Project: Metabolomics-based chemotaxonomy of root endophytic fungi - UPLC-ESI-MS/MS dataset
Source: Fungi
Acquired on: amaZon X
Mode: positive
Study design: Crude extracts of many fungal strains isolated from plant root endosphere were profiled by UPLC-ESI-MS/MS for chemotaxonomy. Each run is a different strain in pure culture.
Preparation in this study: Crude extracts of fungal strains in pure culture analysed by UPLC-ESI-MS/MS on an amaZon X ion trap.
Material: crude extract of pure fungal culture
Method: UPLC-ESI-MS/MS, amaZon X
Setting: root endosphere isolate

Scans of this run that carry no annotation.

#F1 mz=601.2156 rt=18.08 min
173.1155/18|245.0484/33|263.2205/63|281.1494/18|293.2058/19|294.9094/18|317.1881/36|319.2598/71|375.2405/18|383.3705/17|391.4006/24|440.2411/24|467.1768/25|507.3809/30|511.4600/27|517.1508/23|524.6869/23|525.4036/37|537.3986/25|541.2549/19|543.4805/100|544.3585/24|546.5959/30|558.3325/23|577.4464/30|578.2728/29|581.4306/33|583.1956/32|584.0775/41|584.5300/20|585.1212/21|590.5365/41|592.0846/35|592.5583/25|595.9912/20|599.2183/24

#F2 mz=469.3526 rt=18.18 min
273.0139/19|299.2361/58|300.2583/23|317.1174/16|327.1495/44|327.7357/26|328.2010/50|328.6755/17|330.2282/22|333.1228/31|335.1384/100|337.0994/69|339.1919/89|340.1336/30|341.1342/29|342.1927/17|343.2519/32|355.1498/20|365.2600/18|378.1808/21|379.2213/17|384.2252/30|391.1902/17|393.2555/18|413.1524/18|413.7937/16|420.2614/20|427.2468/28|433.2744/29|433.8160/38|439.7427/18|440.2514/50|445.7447/19|447.8312/18|450.2666/20|451.2781/20

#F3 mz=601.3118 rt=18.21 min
191.2077/25|247.2782/31|263.2403/52|265.2731/30|319.1813/51|427.2322/24|461.3034/20|468.6780/28|472.1805/27|473.2115/22|483.5232/22|501.0580/21|502.2205/20|502.9359/20|503.2034/54|507.6788/27|525.5061/25|539.3440/34|540.8853/23|543.4563/100|544.5479/22|545.5258/37|559.2675/20|577.9661/28|579.2341/20|580.5215/20|581.3141/28|582.0195/32|582.5122/24|582.7487/35|583.2731/29|585.4158/20|588.7723/26|590.5295/32|592.3958/25|598.6588/20

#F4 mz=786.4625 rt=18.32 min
339.2406/28|451.3419/30|502.2861/31|503.3459/32|504.2316/65|541.2422/69|577.0861/23|599.4830/100|667.3146/29|700.8412/26|702.5222/23|705.3316/34|706.8139/34|716.4614/27|722.2736/31|723.2020/33|737.9413/40|739.4951/33|745.2993/24|748.2093/35|749.9904/36|751.4019/29|751.8814/26|756.9283/25|760.2809/31|762.1259/30|762.9993/36|765.8041/78|766.5660/62|766.8682/24|767.3542/43|769.4818/25|772.1579/32|775.5398/38|776.1543/45|778.1392/37

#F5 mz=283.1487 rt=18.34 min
123.0867/21|135.0690/13|142.1261/8|149.0032/6|166.1660/8|174.0530/8|177.1497/9|184.0417/23|191.0847/6|201.9424/55|202.1854/6|203.0497/7|219.9773/11|220.9094/11|221.2815/7|239.8240/7|241.7781/53|247.2357/100|249.0640/7|258.8663/9|259.2149/6|259.7738/47|260.2000/29|260.8696/28|261.7342/21|262.1676/12|263.0490/8|263.2527/9|263.8484/13|264.1127/10|265.2393/89|266.1434/12

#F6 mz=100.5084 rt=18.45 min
100.1312/100

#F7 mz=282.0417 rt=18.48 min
100.0498/9|107.1039/12|111.1084/11|121.1206/9|123.0869/8|135.0764/13|149.0535/19|153.0392/20|163.0179/12|170.0554/9|180.0229/100|181.0665/13|182.0208/7|183.9077/12|191.2276/7|201.9608/15|205.1999/9|211.7594/10|222.2288/8|241.8351/8|245.1436/9|247.1832/60|252.1370/8|252.9191/7|253.1214/7|257.9143/10|258.7974/14|259.7794/15|260.9978/13|261.8794/8|263.2856/10|263.8973/8|264.1479/9|265.2363/67|278.0632/8|278.7924/9

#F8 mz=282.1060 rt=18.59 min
107.0711/7|109.0916/13|119.0219/8|135.1130/19|149.1601/17|151.1130/8|153.1164/12|163.1603/15|165.1237/18|167.0369/14|168.0682/9|177.0852/9|180.0372/100|181.0602/25|182.0094/11|183.9940/12|195.0730/14|201.9442/13|205.1342/9|221.9036/9|240.0843/9|241.7276/7|247.1955/84|248.1401/7|249.0593/10|252.0862/8|254.0106/14|254.9442/7|256.0534/7|256.7099/7|257.7607/8|261.0070/21|262.8271/13|263.1506/7|265.1797/54|266.7086/8

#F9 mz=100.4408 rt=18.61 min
100.4759/100|100.6242/48

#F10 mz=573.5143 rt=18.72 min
487.1191/4|499.7751/7|511.7330/28|512.1399/6|513.7128/100|514.2841/6|514.7175/10|514.9713/4|516.1290/5|525.4546/4|525.7646/22|526.7621/13|527.7435/99|528.1476/8|528.7332/18|529.2487/4|529.6530/4|531.3862/5|531.9541/7|532.4252/6|532.6479/7|532.9276/13|533.3383/12|533.6561/15|534.1055/15|534.5873/14|535.0643/11|535.4517/6|535.6227/7|536.1115/5|538.2122/5|539.0147/6|539.2842/4|545.5967/4|547.2250/5|554.0526/6

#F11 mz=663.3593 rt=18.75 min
336.1223/10|337.1018/5|378.8676/5|449.2271/8|495.2257/32|496.2922/15|514.7788/5|523.4181/5|549.2869/33|550.2325/9|551.2745/94|552.2366/17|552.4438/6|602.2285/6|603.4777/7|605.6593/5|607.2848/100|607.8584/4|608.2755/23|609.1920/4|615.5989/16|616.5375/12|617.4661/5|617.7365/9|617.9882/5|618.5468/9|620.4737/9|640.0171/5|640.3338/5|643.7188/4|644.4529/6|645.4430/7|647.3399/9|648.4531/5|649.7723/8|653.0463/5

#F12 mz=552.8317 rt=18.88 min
361.8498/100|475.8919/17|491.2646/23|491.7908/40|492.1303/36|492.4852/23|493.6917/16|493.9876/18|494.9102/38|496.3518/18|497.9019/18|505.2518/14|505.8687/14|506.6115/18|507.7911/28|512.7875/19|523.1005/33|523.3663/39|523.9983/14|524.5574/14|525.8868/20|527.0972/16|530.9664/18|532.1375/14|532.6801/16|533.2546/19|533.6211/18|535.0487/17|535.6854/19|536.3392/26|536.7428/24|538.9205/15|541.7405/19|542.1650/14|543.6990/14|551.0896/15

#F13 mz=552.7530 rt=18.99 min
361.8719/100|453.2393/17|453.8656/14|463.4692/14|472.3786/16|473.5240/14|490.7853/27|491.2694/31|491.7986/35|492.2466/22|492.8735/25|493.1346/21|493.4277/17|495.5842/14|498.1216/14|499.2769/14|499.8209/19|505.7045/16|507.6911/45|512.1798/25|512.9629/21|515.1958/16|515.4739/16|519.7263/22|523.6397/73|524.6467/15|526.4293/23|529.1921/24|530.6354/17|531.5311/31|532.0168/19|532.6301/15|533.6967/29|534.0624/26|534.9178/16|536.5815/16

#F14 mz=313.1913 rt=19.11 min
101.0071/11|109.1421/39|114.0846/8|123.1207/54|125.1157/19|133.0757/12|137.1544/40|139.1127/18|141.0882/14|151.1311/11|154.9634/10|159.1187/22|173.1457/8|185.1154/8|215.1079/23|237.2711/13|239.0831/45|240.2629/9|247.1468/14|250.8662/15|257.1710/100|267.0535/16|268.1782/20|269.0334/15|275.9595/11|283.8029/11|284.8392/8|285.7718/10|289.7293/33|291.7094/16|295.1481/8|295.7093/16|296.2099/9|296.7094/10|303.0529/10|310.8889/13

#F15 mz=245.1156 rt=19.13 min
120.0772/100|121.0395/22|123.1156/28|131.1287/16|135.0158/16|147.1389/4|149.0843/8|169.0218/7|170.9731/13|173.0906/32|175.0649/8|187.1151/6|189.0840/19|199.0847/5|199.9596/4|201.0844/12|203.9279/8|211.1464/8|214.8361/7|216.0844/13|217.1008/55|219.7720/20|221.8354/8|225.1123/18|226.1157/8|229.2090/8|231.9595/18|232.9596/6|233.2748/9|234.0951/4

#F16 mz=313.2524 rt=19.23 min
101.0499/35|109.1080/64|111.1483/21|121.0528/17|125.0218/29|137.1356/19|145.0844/15|149.1556/70|153.1781/14|163.1099/43|166.1158/15|171.1521/29|183.1777/11|201.0842/11|215.8658/13|219.2409/11|228.2406/18|237.1184/25|249.0217/12|249.9906/12|251.9223/10|257.2520/100|258.2625/25|265.1778/12|266.8649/39|269.7461/23|286.8036/19|289.6809/31|292.2414/16|293.7635/25|295.8344/18|296.6803/29|297.1781/18|311.3030/11

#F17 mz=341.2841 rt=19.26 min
109.1068/24|111.1503/40|112.9137/36|117.0216/19|137.1725/12|151.1458/21|153.0844/19|176.0528/15|181.0220/16|212.0843/14|231.0530/21|249.1260/29|250.2716/21|257.1468/19|265.2191/30|267.2625/26|283.0533/15|285.2202/58|293.7927/35|294.7849/100|296.8651/13|301.8347/21|304.0537/13|304.3386/14|309.3103/23|312.6785/14|317.2390/11|319.7633/22|321.0257/11|322.3102/18|323.2416/14

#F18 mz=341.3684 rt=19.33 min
103.1157/11|109.0447/34|123.1050/19|137.1675/20|151.0757/50|160.2082/15|201.2125/17|224.0920/26|232.1781/32|240.0535/15|249.1460/64|249.9287/25|265.2253/15|266.9281/26|267.3061/15|271.3347/27|271.7127/15|282.1652/21|285.1685/43|293.8657/14|294.8010/100|295.8965/19|299.8042/20|305.8657/13|312.2629/38|316.9597/25|317.6810/15|318.8039/11|321.7720/12|322.8342/19|336.1639/18

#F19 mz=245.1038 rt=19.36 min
103.1147/6|111.0840/7|120.0473/87|131.0395/11|137.0529/22|162.9901/9|172.9586/100|183.0428/21|183.9591/9|186.8954/7|199.8789/13|200.0598/8|201.8482/19|203.1481/6|204.8333/8|208.9904/16|212.1154/13|214.9940/6|217.0932/65|223.7710/8|225.9048/15|227.8828/15|229.0531/6
